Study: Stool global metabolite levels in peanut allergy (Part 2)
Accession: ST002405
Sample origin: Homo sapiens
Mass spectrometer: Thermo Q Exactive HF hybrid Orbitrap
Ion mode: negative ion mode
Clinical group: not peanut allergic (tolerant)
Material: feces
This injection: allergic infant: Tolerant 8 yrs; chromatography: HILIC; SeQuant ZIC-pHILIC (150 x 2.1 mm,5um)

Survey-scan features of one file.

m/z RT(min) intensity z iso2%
162.0969 3.54 1.1e5 - -
239.0564 3.54 1.0e5 - -
253.1080 3.54 1.0e5 - -
326.2085 3.54 1.0e5 - -
300.1243 3.54 9.0e4 - -
216.0331 3.54 8.8e4 - -
224.0929 3.54 8.8e4 - -
359.2069 3.54 8.1e4 - -
300.3475 3.54 7.8e4 - -
333.1457 3.54 6.8e4 - -
127.0394 3.54 5.6e4 - -
303.6543 3.54 5.2e4 - -
254.0724 3.54 5.1e4 - -
209.0812 3.57 2.7e5 - -
242.1068 3.57 2.7e5 2 -
220.1387 3.57 2.6e5 - -
267.1239 3.57 2.6e5 - -
371.2296 3.57 2.3e5 - -
283.1548 3.57 2.3e5 - -
305.1506 3.57 2.1e5 - -
381.2278 3.57 2.0e5 - -
391.1985 3.57 2.0e5 - -
302.1453 3.57 1.8e5 2 -
233.0565 3.57 1.8e5 - -
112.7000 3.57 1.8e5 - -
196.0936 3.57 1.8e5 - -
185.1180 3.57 1.7e5 - -
113.2702 3.57 1.7e5 - -
291.6406 3.57 1.6e5 - -
299.1864 3.57 1.6e5 - -
269.1755 3.57 1.6e5 - -
387.2387 3.57 1.6e5 - -
201.1125 3.57 1.5e5 - -
257.1395 3.57 1.5e5 - -
179.1143 3.57 1.4e5 - -
397.1689 3.57 1.4e5 - -
219.1310 3.57 1.4e5 - -
237.1244 3.57 1.3e5 - -
321.1816 3.57 1.3e5 - -
281.1389 3.57 1.3e5 - -
